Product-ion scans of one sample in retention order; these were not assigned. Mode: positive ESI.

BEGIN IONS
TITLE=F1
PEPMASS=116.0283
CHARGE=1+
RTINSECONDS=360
60.9860 100
61.3253 10
72.9357 48
74.3621 11
74.8633 4
74.9307 24
75.2290 6
83.4630 3
89.2693 7
110.1943 4
END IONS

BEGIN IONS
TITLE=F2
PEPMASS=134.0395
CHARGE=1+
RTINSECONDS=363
60.9858 33
61.0196 2
75.0020 100
75.0279 7
85.9389 20
85.9597 4
92.8988 21
92.9248 4
99.0076 4
118.9168 17
123.0543 4
128.0033 9
END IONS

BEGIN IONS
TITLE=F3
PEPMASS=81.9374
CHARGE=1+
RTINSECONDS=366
61.9249 51
65.9640 35
65.9883 2
81.9363 100
END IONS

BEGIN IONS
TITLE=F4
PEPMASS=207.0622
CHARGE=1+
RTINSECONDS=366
120.9523 57
123.0119 64
137.9849 46
140.9075 68
140.9314 13
149.0570 25
149.9061 100
149.9395 9
149.9622 4
149.9990 2
166.9540 52
167.0156 3
END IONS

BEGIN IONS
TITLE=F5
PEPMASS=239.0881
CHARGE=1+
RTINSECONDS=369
84.9571 19
149.9071 23
156.8675 56
156.9173 3
190.0964 4
190.8615 100
190.9040 8
190.9382 3
205.2028 11
END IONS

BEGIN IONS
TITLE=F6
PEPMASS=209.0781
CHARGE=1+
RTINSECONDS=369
84.9571 79
85.0020 3
97.9420 40
123.0498 4
124.9574 74
127.9652 29
130.0042 28
130.0837 100
130.1497 7
130.1657 4
138.9616 15
138.9781 44
141.9303 7
151.1086 28
END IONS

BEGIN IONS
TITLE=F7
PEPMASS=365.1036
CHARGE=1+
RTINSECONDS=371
92.8988 60
180.8753 17
244.2969 27
266.7032 4
273.2354 7
275.7937 18
289.8095 54
292.0457 27
293.8211 51
293.8785 4
297.8216 100
297.8948 6
302.8050 28
302.8365 26
305.0629 21
307.0593 20
307.3032 19
308.2636 15
314.8394 66
348.7442 22
END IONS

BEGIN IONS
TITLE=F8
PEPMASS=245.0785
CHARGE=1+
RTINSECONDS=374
60.0442 35
77.1029 16
87.9590 5
100.9314 48
100.9714 2
116.0689 55
116.1148 5
158.0875 16
172.8614 100
172.8983 7
172.9208 3
188.9009 19
189.0645 8
196.9480 31
196.9973 3
198.9277 71
198.9741 6
199.0010 3
200.9171 21
END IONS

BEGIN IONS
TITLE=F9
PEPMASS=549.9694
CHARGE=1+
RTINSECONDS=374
107.9081 4
136.0603 100
136.1106 6
233.9484 76
260.7531 8
323.1453 69
323.2270 5
342.9142 5
345.2581 85
398.9028 24
412.2419 4
415.1665 4
436.7234 34
446.9382 24
474.7887 22
500.7776 26
501.4832 5
501.9857 7
517.2634 12
517.4375 7
531.9530 60
533.3146 12
END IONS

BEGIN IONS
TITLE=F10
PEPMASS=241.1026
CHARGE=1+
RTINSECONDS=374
105.0118 30
109.0749 100
109.1074 8
109.1266 5
END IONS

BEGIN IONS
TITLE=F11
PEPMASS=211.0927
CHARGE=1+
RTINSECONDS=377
67.9797 7
80.0467 20
100.9913 3
101.9390 100
101.9824 4
104.0694 3
120.9521 24
122.0938 14
134.9668 9
138.9626 36
151.9007 20
153.0153 4
154.9712 16
157.0814 29
164.9227 12
END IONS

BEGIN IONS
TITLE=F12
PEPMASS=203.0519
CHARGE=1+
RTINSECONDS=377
72.0435 26
122.9675 26
144.0600 41
146.0567 93
147.8995 100
147.9504 6
152.9769 18
156.8871 14
182.8790 49
END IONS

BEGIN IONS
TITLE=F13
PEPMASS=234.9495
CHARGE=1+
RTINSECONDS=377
72.9357 40
83.0839 46
84.9582 100
96.9943 70
97.0356 3
100.9908 25
118.9181 40
128.9595 46
148.9854 26
149.0086 79
149.0463 7
149.0660 3
151.9193 66
151.9415 11
151.9927 3
165.0730 86
167.9147 30
168.1831 16
188.0470 17
198.9280 58
198.9700 4
END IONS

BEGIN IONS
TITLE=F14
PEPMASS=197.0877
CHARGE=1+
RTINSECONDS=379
72.0441 85
72.0936 2
72.9854 91
96.9603 100
97.0002 5
111.9664 50
111.9880 9
112.0203 3
138.9675 10
140.9491 53
141.0413 7
150.9619 92
151.0771 6
156.9305 39
156.9565 6
156.9740 2
166.9555 91
END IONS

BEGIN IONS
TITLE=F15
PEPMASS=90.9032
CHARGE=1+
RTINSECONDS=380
60.9896 100
77.1020 21
END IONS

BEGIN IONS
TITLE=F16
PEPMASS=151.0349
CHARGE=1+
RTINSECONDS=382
66.0179 33
66.0463 3
66.9332 10
68.0169 12
68.9310 8
68.9824 100
69.0188 4
69.0920 7
70.9791 19
82.0111 23
84.9588 13
112.9207 15
END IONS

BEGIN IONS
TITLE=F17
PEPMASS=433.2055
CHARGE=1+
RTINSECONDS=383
83.0855 100
83.1194 8
252.0506 29
301.3134 9
308.7182 11
319.8893 16
336.9053 49
366.8304 34
389.8309 10
END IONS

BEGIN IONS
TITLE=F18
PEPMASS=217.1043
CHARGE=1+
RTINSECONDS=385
73.0628 2
86.9567 100
86.9802 11
86.9961 10
92.0595 7
100.9679 35
101.0018 3
118.9204 78
118.9788 5
132.9711 21
137.9643 93
138.0248 6
146.0103 12
146.8125 9
148.9276 48
155.0712 73
155.1131 6
198.9310 4
199.0535 4
201.1759 5
END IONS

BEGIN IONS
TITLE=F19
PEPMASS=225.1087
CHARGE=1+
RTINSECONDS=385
84.9593 74
118.8677 7
124.0152 44
145.9115 87
145.9647 6
157.9739 47
166.9776 100
167.0503 4
182.1885 33
END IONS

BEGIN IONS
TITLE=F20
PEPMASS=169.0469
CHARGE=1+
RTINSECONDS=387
72.0939 5
72.9374 44
72.9760 3
89.9067 39
89.9400 81
89.9935 3
93.0707 17
94.9648 21
94.9824 3
104.9568 21
120.9521 100
120.9790 7
120.9999 4
121.0127 3
122.9527 13
122.9647 10
138.9614 81
146.8559 32
146.8905 3
152.9777 45
153.0136 4
154.0776 44
END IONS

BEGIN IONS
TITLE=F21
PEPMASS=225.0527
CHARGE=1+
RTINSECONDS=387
78.9502 63
84.9571 55
96.9596 73
110.0690 50
111.9843 71
112.0049 14
123.0076 67
124.0131 55
125.0078 46
136.9296 100
136.9571 19
136.9826 5
149.8855 9
150.9061 58
150.9351 11
153.9103 42
159.0339 13
159.1566 37
167.0021 35
184.0251 71
END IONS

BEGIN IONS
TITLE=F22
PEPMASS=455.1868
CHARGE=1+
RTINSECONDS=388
85.9611 36
303.0857 18
363.2828 12
385.8005 100
385.9071 5
385.9424 2
393.3704 79
396.7301 21
398.4869 6
455.1840 78
END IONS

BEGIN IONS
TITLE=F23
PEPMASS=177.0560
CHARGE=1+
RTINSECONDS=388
72.0434 50
72.0670 4
72.0811 3
77.0358 40
92.9636 23
93.9717 31
94.0353 2
95.8964 22
118.9212 30
118.9480 4
119.0194 4
120.9521 100
120.9974 4
136.9296 22
138.9632 47
138.9865 7
139.1799 5
END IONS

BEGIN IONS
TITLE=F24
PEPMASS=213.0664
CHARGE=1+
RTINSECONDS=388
64.0429 2
84.9592 100
84.9892 10
85.0097 6
96.9600 74
96.9907 5
97.0041 3
101.9377 52
114.9934 25
132.8993 22
136.9317 11
141.0694 45
141.0954 4
151.9727 5
154.9778 98
176.8969 30
END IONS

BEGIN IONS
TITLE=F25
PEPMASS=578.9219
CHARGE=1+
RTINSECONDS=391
136.0621 100
136.1138 6
136.1292 4
327.8974 7
342.3277 4
367.9191 37
442.7654 25
456.2052 7
458.2981 63
458.3788 3
472.7287 17
475.8810 17
478.4724 10
479.9805 8
499.2168 7
502.1306 6
533.7862 17
542.7151 9
560.7579 11
560.8983 8
561.1031 3
END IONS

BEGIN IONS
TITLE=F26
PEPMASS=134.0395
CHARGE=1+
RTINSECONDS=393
60.9857 100
61.0197 3
75.0015 22
92.8994 11
116.9304 9
118.9174 14
118.9326 2
118.9921 9
END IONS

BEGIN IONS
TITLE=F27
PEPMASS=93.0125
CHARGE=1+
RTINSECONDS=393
60.9844 7
61.0480 10
67.9350 31
77.0377 100
77.0867 4
END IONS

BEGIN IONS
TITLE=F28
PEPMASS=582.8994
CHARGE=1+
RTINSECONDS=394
182.2247 7
196.9687 62
291.2033 4
343.1816 15
385.3870 42
424.4987 29
440.8351 8
444.2309 100
446.7202 8
518.1606 54
END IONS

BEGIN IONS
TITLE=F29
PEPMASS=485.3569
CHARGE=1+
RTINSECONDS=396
81.0555 17
115.0317 5
136.0603 68
184.1689 69
185.7993 17
282.9075 52
356.7200 50
377.1907 27
394.8744 22
400.7359 22
400.7737 3
421.3414 12
426.8634 50
432.7354 21
433.0381 8
434.8300 9
434.8874 2
447.1468 15
448.7401 14
449.7419 31
485.3635 100
END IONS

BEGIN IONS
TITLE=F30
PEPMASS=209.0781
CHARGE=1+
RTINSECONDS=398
81.9477 38
82.9426 25
90.9038 65
133.0593 13
133.0710 7
137.8862 100
138.9616 22
142.0842 84
142.1106 9
149.9026 9
150.9119 73
150.9626 4
153.1401 10
162.0177 4
167.9189 83
167.9548 5
167.9881 4
174.9582 17
END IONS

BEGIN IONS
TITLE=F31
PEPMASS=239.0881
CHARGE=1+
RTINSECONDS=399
82.9593 100
93.0687 40
112.8980 52
113.9654 77
113.9854 11
133.1476 20
136.0596 41
136.0849 7
138.9820 92
139.0325 6
139.0445 4
161.1795 19
190.8739 70
190.9015 13
190.9204 6
191.1026 5
202.9078 58
202.9797 4
220.9145 38
END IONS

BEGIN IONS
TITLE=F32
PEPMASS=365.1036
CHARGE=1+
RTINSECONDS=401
170.9774 4
180.9072 33
185.0410 100
272.8573 45
278.7740 38
288.8183 29
293.8184 32
297.2680 16
301.8036 82
329.7975 57
329.8494 61
329.9105 7
END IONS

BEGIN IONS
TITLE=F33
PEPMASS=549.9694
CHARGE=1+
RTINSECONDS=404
136.0578 21
205.0259 23
205.2346 16
213.8148 6
300.8832 100
300.9424 5
352.7379 33
413.7821 26
414.2873 7
439.3754 42
440.1732 26
451.9873 99
490.8295 17
491.7669 18
512.2275 10
531.9457 24
532.2700 11
532.9609 42
END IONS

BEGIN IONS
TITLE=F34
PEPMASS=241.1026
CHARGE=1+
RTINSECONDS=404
62.0582 52
84.0797 100
84.1035 7
84.9109 13
143.0954 31
152.8928 26
152.9761 36
173.8605 19
180.9132 10
185.7735 5
201.8506 17
202.1067 14
203.0056 14
227.1292 34
END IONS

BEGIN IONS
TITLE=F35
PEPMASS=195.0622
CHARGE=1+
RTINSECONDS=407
69.9307 30
110.9578 84
112.0649 11
115.9388 75
118.9219 100
118.9815 5
137.9648 42
138.9595 88
139.0076 3
139.1331 11
151.1575 15
152.1944 6
156.9260 9
END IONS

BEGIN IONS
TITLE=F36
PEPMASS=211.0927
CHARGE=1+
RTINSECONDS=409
93.9740 19
96.9609 15
106.0672 3
111.0195 34
122.0229 47
122.0598 3
122.9678 81
123.1462 7
124.8922 17
126.8619 5
133.0112 9
138.9608 39
152.8968 35
152.9775 25
154.9775 100
155.0273 11
155.0662 3
171.8480 14
201.7957 8
END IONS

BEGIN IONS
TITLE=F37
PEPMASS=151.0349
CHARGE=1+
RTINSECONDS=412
66.0177 51
68.9336 61
68.9810 100
69.0224 2
69.9824 13
82.0114 53
82.0337 4
84.9347 81
84.9695 6
84.9827 3
96.9874 36
110.0096 35
110.0535 3
111.0095 48
111.0542 3
122.9690 35
123.0108 4
134.0928 24
END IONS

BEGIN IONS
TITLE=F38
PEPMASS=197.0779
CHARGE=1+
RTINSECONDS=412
63.0861 3
68.9357 12
84.9593 100
84.9988 2
107.9633 55
108.0030 4
112.9661 31
113.9373 32
113.9600 28
132.9069 17
138.9614 49
140.9049 89
140.9547 5
156.0888 35
159.1170 11
160.9357 12
END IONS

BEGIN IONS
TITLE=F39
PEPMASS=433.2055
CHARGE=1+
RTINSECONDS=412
106.1235 28
129.0763 36
161.0607 18
216.0038 100
269.9457 26
283.7225 19
294.8026 50
332.8853 75
340.2559 72
386.7678 74
398.9511 40
399.1249 43
416.7116 77
416.7822 6
431.1810 25
END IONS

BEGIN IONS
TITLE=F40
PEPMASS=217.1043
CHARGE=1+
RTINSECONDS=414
83.0497 45
87.0457 37
87.0731 3
87.0936 3
94.9716 14
118.0660 73
118.1166 4
127.9013 8
186.8558 35
186.8699 18
189.1906 11
196.0009 3
198.9273 24
200.9263 56
200.9608 6
200.9859 3
217.1021 100
END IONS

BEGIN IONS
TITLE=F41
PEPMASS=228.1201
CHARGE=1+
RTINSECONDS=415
83.0741 15
84.9586 100
112.8981 30
113.9619 31
113.9807 84
114.0050 8
130.0968 8
136.0053 69
151.9783 15
160.8787 53
160.9158 5
END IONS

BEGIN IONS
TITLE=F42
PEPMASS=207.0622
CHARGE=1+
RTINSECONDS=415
92.9646 31
96.9355 28
109.0975 5
129.9634 15
129.9753 8
133.9068 10
144.9133 47
144.9519 5
149.9040 100
165.1104 27
167.9128 21
END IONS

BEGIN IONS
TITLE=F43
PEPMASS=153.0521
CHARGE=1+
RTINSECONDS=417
60.9872 53
61.0120 4
61.0280 2
64.9491 37
64.9649 5
70.9804 59
71.0135 5
71.9818 67
93.9729 39
97.0360 5
104.9566 52
104.9904 3
105.1012 5
110.0708 100
110.1209 3
END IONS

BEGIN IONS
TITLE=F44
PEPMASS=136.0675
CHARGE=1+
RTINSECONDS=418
62.9545 97
62.9821 7
68.0465 18
81.9379 100
92.0217 58
92.0469 6
96.9364 39
96.9642 4
105.1145 15
118.9628 13
119.0422 7
120.0819 88
120.1112 8
121.0869 8
END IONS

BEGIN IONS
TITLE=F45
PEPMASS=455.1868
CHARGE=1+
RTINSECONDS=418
69.0688 7
86.9475 5
113.0344 27
113.0538 5
136.0600 51
236.7855 9
312.8105 6
318.7827 7
325.8237 34
345.7658 58
351.7257 14
371.7866 8
376.0846 11
379.7547 40
379.7855 12
379.8123 5
381.6927 4
393.8114 6
399.2241 24
416.2215 18
443.6968 17
455.1840 100
END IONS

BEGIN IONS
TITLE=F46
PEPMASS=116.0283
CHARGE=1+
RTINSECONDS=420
60.9848 92
61.0191 2
70.0644 77
70.9556 39
74.9281 33
75.0247 48
75.0507 5
76.9314 54
90.9016 100
90.9367 4
END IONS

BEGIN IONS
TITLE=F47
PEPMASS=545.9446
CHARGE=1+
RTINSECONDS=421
113.0435 4
136.0613 100
136.1116 3
212.9316 9
390.3874 8
393.7238 6
402.7393 14
410.6866 30
410.9334 13
451.2628 76
451.3204 7
451.3795 4
453.4566 5
466.7006 31
469.6804 85
469.7985 3
534.0534 10
END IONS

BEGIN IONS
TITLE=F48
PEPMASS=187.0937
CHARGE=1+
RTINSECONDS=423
88.0750 100
88.1160 4
100.9558 21
101.9635 57
101.9979 4
111.0130 14
111.0393 3
114.9680 38
115.0078 4
115.0707 7
122.9523 30
122.9763 7
122.9995 2
128.9614 36
128.9965 4
136.0497 6
136.9276 2
166.9819 11
END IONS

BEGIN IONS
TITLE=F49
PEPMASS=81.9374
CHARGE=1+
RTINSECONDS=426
68.4432 3
80.0937 3
81.9377 100
END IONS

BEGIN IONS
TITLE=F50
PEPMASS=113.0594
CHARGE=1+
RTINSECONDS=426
67.9344 15
68.9342 13
68.9805 18
70.0659 72
70.1016 3
71.9264 2
72.9378 100
72.9739 3
74.9314 30
74.9694 3
75.0008 10
96.0795 23
END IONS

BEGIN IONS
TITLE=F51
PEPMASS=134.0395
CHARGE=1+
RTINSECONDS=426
60.9861 54
61.0091 3
62.9983 5
75.0016 100
75.0280 9
75.0506 3
80.0511 40
80.0980 2
87.0156 6
88.0379 10
92.8994 34
93.0122 26
93.0455 2
94.0387 12
94.8982 14
121.0892 31
END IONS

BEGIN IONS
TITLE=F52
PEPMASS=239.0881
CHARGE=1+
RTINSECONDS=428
70.9911 8
72.9359 24
77.8749 4
113.9635 100
115.0977 9
136.9276 15
138.8864 39
151.0681 19
170.8647 11
182.0981 12
189.1310 18
198.9258 40
END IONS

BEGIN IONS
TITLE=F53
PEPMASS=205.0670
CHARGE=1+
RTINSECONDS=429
90.9861 15
115.9613 33
119.9553 28
144.0669 39
166.9596 100
167.0052 6
167.0246 4
170.0562 33
176.1051 18
176.9634 25
END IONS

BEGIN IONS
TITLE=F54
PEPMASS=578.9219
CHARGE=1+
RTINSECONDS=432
136.0615 65
136.1473 26
160.8011 12
193.9376 17
276.0868 100
276.1590 4
327.0917 22
397.8454 20
441.0718 8
462.3472 38
492.9873 14
493.3477 11
498.7840 94
502.7209 6
509.1374 22
534.7574 24
544.8867 99
544.9543 15
545.0037 6
560.9078 59
END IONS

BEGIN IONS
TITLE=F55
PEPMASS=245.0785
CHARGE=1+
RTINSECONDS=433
95.0471 98
137.9608 46
138.0125 3
144.9125 59
152.9017 36
152.9335 5
168.1002 39
168.1280 8
168.1469 3
182.0801 94
182.1399 6
186.0693 7
188.9007 100
188.9784 5
188.9937 3
203.8867 3
205.0847 4
208.8835 46
208.9240 5
209.8698 9
END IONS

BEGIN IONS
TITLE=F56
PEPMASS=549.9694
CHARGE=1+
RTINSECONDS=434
133.0739 13
136.0626 100
136.1633 4
254.7430 7
259.8287 24
374.8317 4
388.8100 62
398.9013 10
451.9931 81
452.0796 5
456.2081 78
456.2934 3
465.7356 10
472.7054 49
477.6685 43
494.7108 21
495.3049 7
512.3530 6
513.2388 15
513.4960 11
531.9519 61
532.9554 40
END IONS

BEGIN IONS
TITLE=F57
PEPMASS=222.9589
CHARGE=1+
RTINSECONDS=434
81.9066 3
93.0665 48
93.0953 3
96.9587 20
97.9433 82
97.9976 2
108.9059 7
136.1553 13
139.9702 33
149.0210 100
149.0731 5
153.9104 39
193.7932 12
END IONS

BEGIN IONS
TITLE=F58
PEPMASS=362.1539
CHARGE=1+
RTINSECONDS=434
132.0982 11
135.0038 59
136.0614 25
152.0560 98
158.0427 100
159.0891 53
178.0717 79
193.0569 25
242.9512 12
256.7845 12
262.8185 8
272.8109 32
290.9023 28
302.8394 13
302.8858 26
304.8725 32
305.8269 59
309.8348 19
325.8590 38
328.7849 28
334.8055 18
350.7812 27
END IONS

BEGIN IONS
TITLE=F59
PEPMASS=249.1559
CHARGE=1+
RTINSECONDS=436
74.9304 92
74.9588 11
74.9687 7
84.9589 31
85.1087 31
91.0252 5
119.0849 100
119.1330 8
129.8780 41
136.0613 41
140.9621 7
171.9003 91
171.9569 4
191.0119 43
191.9019 41
192.9400 7
201.1488 6
206.9801 43
207.0083 5
230.9542 18
232.1407 16
249.1564 14
END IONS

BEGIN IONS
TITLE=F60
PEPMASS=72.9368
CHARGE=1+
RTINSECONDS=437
60.8133 100
END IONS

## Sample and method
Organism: Homo sapiens
MS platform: 6540 Q-TOF LC/MS
Preparation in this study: Intracellular metabolites extracted with cold acetonitrile/water and methanol:ACN:water; HSS T3 C18 reversed-phase UPLC, Agilent 6540 Q-TOF, positive mode, data-dependent MS/MS.
Study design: Human MAIT cells from healthy donors were stimulated for 16 h with cytokines (IL-12/IL-18), anti-CD3/CD28 antibodies or both, and compared with unstimulated cells. The study asks how TCR-dependent and TCR-independent stimulation change the intracellular metabolome.
Sample: time: 16 h; material: MAIT cells (CD161+ TCR Va7.2+), intracellular extract; treatment: anti-CD3/CD28 antibodies
Title: Metabolomics Workbench ST001653 - GNPS Mucosal-Associated-Invariant-T (MAIT) cells stimulated with IL-12/IL-12, anti-CD3/CD28 or both for 16 hours
Tags: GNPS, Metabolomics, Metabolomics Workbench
